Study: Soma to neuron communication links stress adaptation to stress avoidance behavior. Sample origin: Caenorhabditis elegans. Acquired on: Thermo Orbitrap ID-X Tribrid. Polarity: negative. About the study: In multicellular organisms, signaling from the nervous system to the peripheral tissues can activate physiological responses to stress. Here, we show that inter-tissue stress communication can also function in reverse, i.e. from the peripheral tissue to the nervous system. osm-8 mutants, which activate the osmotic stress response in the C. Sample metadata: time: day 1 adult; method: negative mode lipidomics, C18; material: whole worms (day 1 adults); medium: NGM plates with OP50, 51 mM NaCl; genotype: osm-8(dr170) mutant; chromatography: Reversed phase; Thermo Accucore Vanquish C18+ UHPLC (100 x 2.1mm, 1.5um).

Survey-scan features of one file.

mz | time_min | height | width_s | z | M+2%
377.181 | 1.14 | 1.5e5 | 15 | - | -
521.260 | 1.14 | 1.3e5 | 12 | - | -
413.218 | 1.14 | 1.3e5 | 15 | - | -
481.228 | 1.14 | 1.3e5 | 17 | - | -
321.170 | 1.14 | 1.2e5 | 15 | - | -
563.307 | 1.14 | 1.2e5 | 12 | - | -
313.202 | 1.14 | 1.1e5 | 32 | - | -
373.223 | 1.14 | 1.1e5 | 30 | - | -
391.234 | 1.14 | 1.1e5 | 11 | - | -
469.229 | 1.14 | 1.1e5 | 15 | - | -
371.244 | 1.14 | 1.1e5 | 30 | - | -
355.249 | 1.14 | 9.9e4 | 18 | - | -
463.255 | 1.14 | 9.7e4 | 15 | - | -
397.259 | 1.14 | 9.2e4 | 17 | - | -
369.264 | 1.14 | 9.1e4 | 23 | - | -
443.228 | 1.14 | 9.1e4 | 29 | - | -
391.019 | 1.14 | 8.9e4 | 17 | - | -
305.124 | 1.14 | 8.7e4 | 18 | - | -
431.265 | 1.14 | 8.5e4 | 29 | - | -
470.187 | 1.14 | 7.8e4 | 18 | - | -
325.129 | 1.14 | 7.7e4 | 9 | - | -
487.291 | 1.14 | 7.5e4 | 23 | - | -
311.169 | 1.14 | 7.3e4 | 12 | - | -
471.223 | 1.14 | 7.2e4 | 17 | - | -
447.083 | 1.14 | 7.0e4 | 9 | - | -
519.317 | 1.14 | 6.4e4 | 12 | - | -
385.295 | 1.14 | 6.3e4 | 29 | - | -
501.234 | 1.14 | 5.9e4 | 29 | - | -
455.301 | 1.14 | 5.8e4 | 29 | - | -
371.134 | 1.14 | 5.8e4 | 40 | - | -
572.256 | 1.14 | 5.3e4 | 11 | - | -
473.189 | 1.17 | 2.0e5 | 11 | - | -
333.192 | 1.17 | 1.9e5 | 15 | - | -
295.191 | 1.17 | 1.8e5 | 14 | - | -
489.270 | 1.17 | 1.7e5 | 15 | - | -
345.191 | 1.17 | 1.6e5 | 36 | - | -
463.218 | 1.17 | 1.5e5 | 20 | - | -
453.234 | 1.17 | 1.5e5 | 11 | - | -
456.203 | 1.17 | 1.5e5 | 8 | - | -
301.202 | 1.17 | 1.4e5 | 27 | - | -
305.160 | 1.17 | 1.4e5 | 17 | - | -
429.191 | 1.17 | 1.3e5 | 9 | - | -
415.269 | 1.17 | 1.3e5 | 11 | - | -
289.202 | 1.17 | 1.2e5 | 14 | - | -
457.244 | 1.17 | 1.2e5 | 14 | - | -
250.153 | 1.17 | 1.1e5 | 12 | - | -
492.978 | 1.17 | 1.1e5 | 17 | - | -
505.265 | 1.17 | 1.0e5 | 20 | - | -
311.259 | 1.17 | 1.0e5 | 21 | - | -
325.202 | 1.17 | 1.0e5 | 26 | - | -
510.284 | 1.17 | 1.0e5 | 8 | - | -
505.228 | 1.17 | 9.8e4 | 20 | - | -
451.218 | 1.17 | 9.2e4 | 18 | - | -
547.276 | 1.17 | 9.2e4 | 17 | - | -
517.302 | 1.17 | 8.7e4 | 23 | - | -
427.306 | 1.17 | 8.7e4 | 17 | - | -
369.191 | 1.17 | 8.6e4 | 24 | - | -
403.161 | 1.17 | 8.6e4 | 15 | - | -
425.291 | 1.17 | 8.5e4 | 11 | - | -
483.332 | 1.17 | 8.4e4 | 11 | - | -
265.181 | 1.17 | 8.4e4 | 20 | - | -
284.195 | 1.17 | 8.1e4 | 9 | - | -
331.191 | 1.17 | 8.0e4 | 17 | - | -
355.139 | 1.17 | 7.9e4 | 23 | - | -
339.217 | 1.17 | 7.4e4 | 30 | - | -
441.285 | 1.17 | 7.4e4 | 27 | - | -
455.264 | 1.17 | 7.3e4 | 30 | - | -
566.997 | 1.17 | 7.3e4 | 20 | - | -
515.286 | 1.17 | 7.0e4 | 24 | - | -
360.174 | 1.17 | 6.9e4 | 12 | - | -
561.291 | 1.17 | 6.9e4 | 26 | - | -
409.207 | 1.17 | 6.8e4 | 9 | - | -
389.145 | 1.17 | 6.8e4 | 21 | - | -
531.317 | 1.17 | 6.7e4 | 21 | - | -
501.307 | 1.17 | 6.6e4 | 29 | - | -
337.238 | 1.17 | 5.9e4 | 24 | - | -
545.260 | 1.17 | 5.8e4 | 20 | - | -
389.254 | 1.17 | 5.3e4 | 11 | - | -
453.019 | 1.17 | 5.1e4 | 14 | - | -
275.150 | 1.20 | 2.2e5 | 21 | - | -
492.273 | 1.20 | 2.2e5 | 8 | - | -
375.202 | 1.20 | 2.2e5 | 18 | - | -
293.087 | 1.20 | 2.2e5 | 9 | - | -
395.192 | 1.20 | 2.0e5 | 12 | - | -
419.192 | 1.20 | 1.9e5 | 20 | - | -
419.228 | 1.20 | 1.9e5 | 18 | - | -
253.181 | 1.20 | 1.8e5 | 11 | - | -
335.222 | 1.20 | 1.7e5 | 12 | - | -
427.233 | 1.20 | 1.6e5 | 9 | - | -
433.244 | 1.20 | 1.5e5 | 17 | - | -
493.228 | 1.20 | 1.4e5 | 9 | - | -
317.197 | 1.20 | 1.4e5 | 30 | - | -
271.155 | 1.20 | 1.4e5 | 14 | - | -
493.265 | 1.20 | 1.3e5 | 18 | - | -
427.197 | 1.20 | 1.3e5 | 15 | - | -
363.166 | 1.20 | 1.3e5 | 15 | - | -
349.150 | 1.20 | 1.2e5 | 17 | - | -
355.285 | 1.20 | 1.2e5 | 11 | - | -
369.228 | 1.20 | 1.2e5 | 26 | - | -
447.260 | 1.20 | 1.2e5 | 14 | - | -
491.286 | 1.20 | 1.2e5 | 12 | - | -
383.280 | 1.20 | 1.2e5 | 17 | - | -
531.281 | 1.20 | 1.1e5 | 18 | - | -
401.291 | 1.20 | 1.1e5 | 9 | - | -
385.223 | 1.20 | 1.0e5 | 17 | - | -
307.140 | 1.20 | 1.0e5 | 9 | - | -
425.327 | 1.20 | 1.0e5 | 17 | - | -
503.286 | 1.20 | 1.0e5 | 17 | - | -
533.260 | 1.20 | 1.0e5 | 14 | - | -
509.260 | 1.20 | 9.8e4 | 17 | - | -
391.161 | 1.20 | 9.8e4 | 21 | - | -
501.270 | 1.20 | 9.8e4 | 12 | - | -
549.291 | 1.20 | 9.7e4 | 18 | - | -
355.212 | 1.20 | 9.7e4 | 33 | - | -
375.024 | 1.20 | 9.6e4 | 8 | - | -
383.243 | 1.20 | 9.5e4 | 27 | - | -
257.212 | 1.20 | 9.4e4 | 18 | - | -
435.260 | 1.20 | 9.4e4 | 15 | - | -
523.275 | 1.20 | 8.7e4 | 23 | - | -
335.171 | 1.20 | 8.5e4 | 14 | - | -
335.208 | 1.20 | 8.3e4 | 8 | - | -
527.270 | 1.20 | 8.1e4 | 6 | - | -
413.290 | 1.20 | 8.1e4 | 24 | - | -
543.263 | 1.20 | 8.0e4 | 9 | - | -
397.332 | 1.20 | 7.9e4 | 24 | - | -
417.285 | 1.20 | 7.8e4 | 18 | - | -
555.265 | 1.20 | 7.7e4 | 18 | - | -
401.254 | 1.20 | 7.7e4 | 45 | - | -
403.269 | 1.20 | 7.5e4 | 24 | - | -
591.302 | 1.20 | 7.3e4 | 6 | - | -
409.295 | 1.20 | 7.1e4 | 8 | - | -
411.311 | 1.20 | 7.0e4 | 30 | - | -
475.290 | 1.20 | 7.0e4 | 8 | - | -
251.165 | 1.20 | 6.8e4 | 21 | - | -
479.213 | 1.20 | 6.7e4 | 12 | - | -
487.219 | 1.20 | 6.7e4 | 26 | - | -
437.202 | 1.20 | 6.5e4 | 23 | - | -
551.271 | 1.20 | 6.5e4 | 18 | - | -
585.008 | 1.20 | 6.3e4 | 14 | - | -
291.160 | 1.20 | 6.3e4 | 29 | - | -
467.337 | 1.20 | 6.1e4 | 11 | - | -
495.245 | 1.20 | 6.1e4 | 14 | - | -
605.281 | 1.20 | 6.1e4 | 11 | - | -
511.364 | 1.20 | 6.0e4 | 11 | - | -
416.236 | 1.20 | 6.0e4 | 12 | - | -
589.323 | 1.20 | 5.9e4 | 17 | - | -
565.323 | 1.20 | 5.7e4 | 12 | - | -
358.195 | 1.20 | 5.2e4 | 38 | - | -
379.197 | 1.22 | 2.2e5 | 12 | - | -
285.171 | 1.22 | 1.9e5 | 32 | - | -
293.180 | 1.22 | 1.8e5 | 23 | - | -
309.101 | 1.22 | 1.8e5 | 11 | - | -
451.022 | 1.22 | 1.8e5 | 20 | - | -
449.202 | 1.22 | 1.6e5 | 15 | - | -
343.212 | 1.22 | 1.4e5 | 35 | - | -
421.208 | 1.22 | 1.4e5 | 23 | - | -
539.270 | 1.22 | 1.3e5 | 15 | - | -
477.270 | 1.22 | 1.3e5 | 18 | - | -
327.217 | 1.22 | 1.3e5 | 17 | - | -
333.228 | 1.22 | 1.3e5 | 14 | - | -
417.176 | 1.22 | 1.2e5 | 20 | - | -
277.181 | 1.22 | 1.2e5 | 20 | - | -
447.186 | 1.22 | 1.1e5 | 18 | - | -
503.249 | 1.22 | 1.1e5 | 17 | - | -
436.182 | 1.22 | 1.1e5 | 12 | - | -
345.228 | 1.22 | 1.1e5 | 18 | - | -
325.184 | 1.22 | 1.0e5 | 9 | - | -
309.207 | 1.22 | 1.0e5 | 31 | - | -
457.207 | 1.22 | 1.0e5 | 14 | - | -
329.233 | 1.22 | 1.0e5 | 32 | - | -
457.280 | 1.22 | 1.0e5 | 20 | - | -
383.170 | 1.22 | 1.0e5 | 6 | - | -
511.043 | 1.22 | 1.0e5 | 6 | - | -
369.301 | 1.22 | 9.6e4 | 23 | - | -
452.022 | 1.22 | 9.6e4 | 6 | - | -
341.269 | 1.22 | 8.9e4 | 20 | - | -
395.243 | 1.22 | 8.8e4 | 23 | - | -
339.181 | 1.22 | 8.5e4 | 38 | - | -
307.191 | 1.22 | 8.5e4 | 26 | - | -
393.212 | 1.22 | 8.4e4 | 11 | - | -
315.217 | 1.22 | 8.3e4 | 26 | - | -
353.196 | 1.22 | 8.2e4 | 9 | - | -
434.210 | 1.22 | 6.7e4 | 15 | - | -
429.176 | 1.22 | 6.7e4 | 23 | - | -
443.301 | 1.22 | 6.6e4 | 14 | - | -
316.148 | 1.22 | 5.8e4 | 37 | - | -
559.276 | 1.22 | 5.6e4 | 26 | - | -
310.202 | 1.22 | 5.5e4 | 11 | - | -
325.148 | 1.25 | 1.2e5 | 14 | - | -
377.218 | 1.25 | 1.1e5 | 20 | - | -
511.989 | 1.25 | 9.8e4 | 11 | - | -
528.229 | 1.25 | 7.3e4 | 5 | - | -
431.068 | 1.25 | 6.1e4 | 9 | - | -
454.193 | 1.25 | 5.2e4 | 9 | - | -
448.095 | 1.32 | 2.1e5 | 15 | 1 | -
279.109 | 1.32 | 1.2e5 | 11 | - | -
421.076 | 1.32 | 9.8e4 | 14 | - | -
313.097 | 1.32 | 8.0e4 | 8 | - | -
545.173 | 1.32 | 4.0e4 | 12 | - | -
353.160 | 1.32 | 3.3e4 | 56 | - | -
423.073 | 1.32 | 3.3e4 | 12 | - | -
447.063 | 1.35 | 2.2e5 | 18 | 1 | -
294.124 | 1.35 | 2.2e5 | 12 | - | -
499.092 | 1.35 | 8.9e4 | 15 | - | -
531.157 | 1.35 | 5.8e4 | 14 | - | -
435.187 | 1.37 | 3.7e4 | 31 | - | -
267.196 | 1.40 | 1.3e5 | 15 | - | -
469.353 | 1.40 | 3.9e4 | 31 | - | -
487.233 | 1.42 | 4.8e4 | 12 | - | -
345.031 | 1.45 | 7.1e4 | 11 | - | -
413.233 | 1.45 | 4.3e4 | 20 | - | -
468.247 | 1.48 | 4.6e4 | 15 | - | -
547.077 | 1.50 | 1.0e5 | 9 | - | -
396.151 | 1.50 | 3.4e4 | 40 | - | -
473.274 | 1.53 | 3.4e4 | 21 | - | -
467.243 | 1.55 | 1.6e5 | 14 | - | -
494.288 | 1.55 | 6.4e4 | 12 | - | -
394.940 | 1.55 | 3.6e4 | 9 | - | -
493.136 | 1.58 | 6.9e4 | 12 | - | -
334.919 | 1.58 | 4.0e4 | 11 | - | -
466.193 | 1.58 | 3.5e4 | 50 | - | -
379.248 | 1.58 | 3.3e4 | 6 | - | -
442.139 | 1.60 | 2.1e5 | 12 | - | -
379.143 | 1.60 | 1.8e5 | 12 | - | -
297.047 | 1.60 | 1.4e5 | 14 | - | -
415.120 | 1.60 | 1.4e5 | 14 | - | -
439.164 | 1.60 | 7.7e4 | 12 | - | -
315.196 | 1.60 | 7.7e4 | 17 | - | -
314.077 | 1.60 | 7.7e4 | 15 | - | -
362.132 | 1.60 | 6.9e4 | 11 | - | -
525.201 | 1.60 | 6.1e4 | 12 | - | -
315.075 | 1.60 | 5.4e4 | 14 | - | -
417.117 | 1.60 | 4.8e4 | 11 | - | -
539.217 | 1.60 | 3.3e4 | 8 | - | -
529.301 | 1.63 | 3.4e4 | 23 | - | -
326.233 | 1.65 | 3.4e4 | 14 | - | -
354.090 | 1.68 | 7.1e4 | 9 | - | -
350.233 | 1.68 | 4.8e4 | 8 | - | -
309.280 | 1.68 | 4.1e4 | 117 | - | -
294.069 | 1.68 | 3.5e4 | 12 | - | -
376.750 | 1.70 | 7.1e4 | 11 | - | -
754.393 | 1.70 | 6.2e4 | 23 | - | -
311.169 | 1.70 | 5.0e4 | 9 | - | -
479.250 | 1.70 | 3.4e4 | 37 | - | -
445.066 | 1.73 | 1.7e5 | 18 | - | -
508.062 | 1.73 | 9.2e4 | 23 | - | -
253.141 | 1.73 | 4.1e4 | 8 | - | -
313.181 | 1.76 | 1.5e5 | 14 | - | -
315.254 | 1.76 | 8.8e4 | 26 | - | -
453.156 | 1.76 | 7.9e4 | 14 | - | -
374.752 | 1.76 | 4.8e4 | 8 | - | -
522.114 | 1.78 | 6.3e4 | 20 | 1 | -
378.748 | 1.78 | 5.5e4 | 6 | - | -
506.288 | 1.78 | 4.7e4 | 34 | - | -
495.095 | 1.78 | 3.8e4 | 12 | - | -
682.333 | 1.81 | 5.8e4 | 11 | - | -
385.202 | 1.81 | 3.5e4 | 9 | - | -
519.317 | 1.81 | 3.3e4 | 6 | - | -
551.307 | 1.83 | 3.2e4 | 56 | - | -
538.315 | 1.86 | 1.3e5 | 9 | - | -
475.114 | 1.86 | 7.7e4 | 9 | - | -
298.239 | 1.86 | 4.0e4 | 8 | - | -
385.135 | 1.86 | 3.5e4 | 8 | - | -
324.116 | 1.88 | 9.1e4 | 9 | - | -
302.233 | 1.88 | 8.3e4 | 12 | - | -
296.223 | 1.88 | 7.2e4 | 12 | - | -
446.066 | 1.88 | 4.6e4 | 18 | - | -
502.074 | 1.88 | 4.1e4 | 40 | - | -
445.280 | 1.88 | 3.6e4 | 12 | - | -
358.259 | 1.88 | 3.4e4 | 8 | - | -
369.122 | 1.88 | 3.3e4 | 9 | - | -
421.226 | 1.91 | 5.1e4 | 6 | - | -
445.317 | 1.91 | 3.3e4 | 17 | - | -
317.212 | 1.93 | 7.5e4 | 34 | - | -
698.367 | 1.93 | 5.9e4 | 21 | - | -
383.223 | 1.93 | 4.7e4 | 8 | - | -
276.160 | 1.96 | 8.3e4 | 11 | - | -
504.272 | 1.96 | 7.4e4 | 5 | - | -
436.247 | 1.96 | 4.8e4 | 12 | - | -
576.330 | 1.98 | 1.6e5 | 11 | 1 | -
474.262 | 1.98 | 1.1e5 | 12 | - | -
579.302 | 1.98 | 3.5e4 | 18 | - | -
303.153 | 2.01 | 6.0e4 | 11 | - | -
281.103 | 2.01 | 3.5e4 | 40 | - | -
365.109 | 2.03 | 5.8e4 | 14 | - | -
536.299 | 2.03 | 5.8e4 | 32 | - | -
526.314 | 2.03 | 5.4e4 | 8 | - | -
371.134 | 2.03 | 3.9e4 | 69 | - | -
321.192 | 2.03 | 3.5e4 | 21 | - | -
340.249 | 2.03 | 3.5e4 | 8 | - | -
501.099 | 2.03 | 3.3e4 | 6 | - | -
293.212 | 2.06 | 1.2e5 | 20 | - | -
325.184 | 2.06 | 5.7e4 | 8 | - | -
433.171 | 2.06 | 3.5e4 | 43 | - | -
473.202 | 2.06 | 3.5e4 | 24 | - | -
300.117 | 2.06 | 3.5e4 | 18 | - | -
543.281 | 2.06 | 3.4e4 | 20 | - | -
415.160 | 2.06 | 3.2e4 | 30 | - | -
376.249 | 2.09 | 1.1e5 | 11 | 1 | -
405.249 | 2.09 | 5.4e4 | 29 | - | -
323.223 | 2.09 | 3.5e4 | 40 | - | -
385.202 | 2.11 | 8.4e4 | 6 | - | -
585.008 | 2.11 | 4.0e4 | 21 | - | -
421.244 | 2.11 | 3.4e4 | 46 | - | -
388.205 | 2.11 | 3.3e4 | 8 | - | -
267.160 | 2.11 | 3.2e4 | 49 | - | -
424.247 | 2.14 | 6.8e4 | 6 | - | -
397.296 | 2.14 | 4.2e4 | 53 | - | -
429.285 | 2.14 | 4.2e4 | 85 | - | -
327.108 | 2.14 | 3.4e4 | 32 | - | -
497.348 | 2.14 | 3.3e4 | 20 | - | -
287.223 | 2.14 | 3.2e4 | 27 | - | -
450.262 | 2.16 | 1.7e5 | 6 | - | -
346.144 | 2.16 | 8.8e4 | 14 | - | -
268.228 | 2.16 | 6.9e4 | 9 | - | -
346.260 | 2.16 | 4.7e4 | 59 | - | -
323.150 | 2.16 | 3.5e4 | 23 | - | -
373.259 | 2.16 | 3.5e4 | 35 | - | -
459.296 | 2.16 | 3.3e4 | 59 | - | -
424.182 | 2.16 | 3.3e4 | 9 | - | -
415.306 | 2.16 | 3.3e4 | 78 | - | -
500.278 | 2.19 | 2.2e5 | 8 | - | -
351.166 | 2.19 | 1.4e5 | 15 | - | -
352.249 | 2.19 | 1.2e5 | 9 | - | -
293.070 | 2.19 | 4.0e4 | 8 | - | -
275.165 | 2.19 | 3.8e4 | 14 | - | -
453.162 | 2.19 | 3.6e4 | 9 | - | -
409.207 | 2.19 | 3.4e4 | 11 | - | -
602.346 | 2.21 | 2.1e5 | 20 | 1 | -
552.330 | 2.21 | 1.6e5 | 9 | 1 | -
378.265 | 2.21 | 7.6e4 | 12 | - | -
359.244 | 2.21 | 4.9e4 | 91 | - | -
437.203 | 2.21 | 4.1e4 | 85 | - | -
288.994 | 2.21 | 3.9e4 | 50 | - | -
529.302 | 2.21 | 3.8e4 | 34 | - | -
451.255 | 2.21 | 3.4e4 | 12 | - | -
383.316 | 2.21 | 3.3e4 | 23 | - | -
607.333 | 2.21 | 3.3e4 | 47 | - | -
286.000 | 2.21 | 3.3e4 | 15 | - | -
492.272 | 2.24 | 6.7e4 | 8 | - | -
285.243 | 2.24 | 4.1e4 | 49 | - | -
589.286 | 2.24 | 3.8e4 | 58 | - | -
450.198 | 2.24 | 3.7e4 | 38 | - | -
516.157 | 2.26 | 7.2e4 | 11 | - | -
443.301 | 2.26 | 4.6e4 | 61 | - | -
376.169 | 2.26 | 4.2e4 | 99 | - | -
388.205 | 2.26 | 3.9e4 | 65 | - | -
523.276 | 2.26 | 3.8e4 | 35 | - | -
483.369 | 2.26 | 3.4e4 | 11 | - | -
353.196 | 2.26 | 3.4e4 | 61 | - | -
581.049 | 2.29 | 5.4e4 | 18 | - | -
438.262 | 2.31 | 1.7e5 | 8 | - | -
292.090 | 2.31 | 1.2e5 | 14 | - | -
319.228 | 2.31 | 6.3e4 | 23 | - | -
345.119 | 2.31 | 3.6e4 | 43 | - | -
309.243 | 2.34 | 6.1e4 | 27 | - | -
300.153 | 2.34 | 3.9e4 | 66 | - | -
261.170 | 2.34 | 3.6e4 | 11 | - | -
539.271 | 2.34 | 3.3e4 | 15 | - | -
361.132 | 2.36 | 1.6e5 | 17 | - | -
493.033 | 2.36 | 1.3e5 | 15 | 1 | -
383.138 | 2.36 | 6.5e4 | 6 | - | -
433.317 | 2.36 | 5.5e4 | 11 | - | -
392.200 | 2.36 | 3.6e4 | 18 | - | -
459.187 | 2.36 | 3.2e4 | 59 | - | -
250.145 | 2.39 | 1.6e5 | 12 | 1 | -
462.242 | 2.39 | 3.7e4 | 75 | - | -
288.117 | 2.39 | 3.5e4 | 20 | - | -
575.108 | 2.42 | 9.2e4 | 14 | - | -
596.333 | 2.42 | 5.0e4 | 12 | - | -
258.143 | 2.42 | 4.5e4 | 53 | - | -
494.224 | 2.42 | 4.4e4 | 116 | - | -
405.186 | 2.42 | 4.3e4 | 9 | - | -
561.255 | 2.42 | 4.1e4 | 126 | - | -
450.198 | 2.42 | 4.0e4 | 15 | - | -
700.383 | 2.42 | 3.8e4 | 15 | - | -
479.249 | 2.42 | 3.2e4 | 27 | - | -
433.066 | 2.44 | 2.2e5 | 12 | 1 | -
365.181 | 2.44 | 5.7e4 | 18 | - | -
732.409 | 2.44 | 5.2e4 | 33 | - | -
479.213 | 2.44 | 3.2e4 | 27 | - | -
558.281 | 2.47 | 9.9e4 | 6 | - | -
522.283 | 2.47 | 9.8e4 | 6 | - | -
354.265 | 2.49 | 2.1e5 | 11 | 1 | -
288.292 | 2.49 | 3.6e4 | 23 | - | -
738.419 | 2.49 | 3.2e4 | 8 | - | -
532.304 | 2.52 | 1.2e5 | 6 | - | -
565.067 | 2.52 | 1.1e5 | 9 | - | -
281.212 | 2.52 | 5.8e4 | 43 | - | -
377.164 | 2.52 | 5.3e4 | 11 | - | -
425.290 | 2.52 | 4.1e4 | 52 | - | -
535.239 | 2.52 | 3.6e4 | 29 | - | -
563.307 | 2.52 | 3.5e4 | 26 | - | -
638.367 | 2.54 | 5.6e4 | 8 | - | -
427.110 | 2.57 | 4.1e4 | 29 | - | -
690.398 | 2.57 | 3.9e4 | 6 | - | -
573.328 | 2.57 | 3.7e4 | 78 | - | -
353.160 | 2.57 | 3.5e4 | 50 | - | -
430.353 | 2.59 | 1.3e5 | 12 | - | -
620.356 | 2.59 | 8.4e4 | 9 | - | -
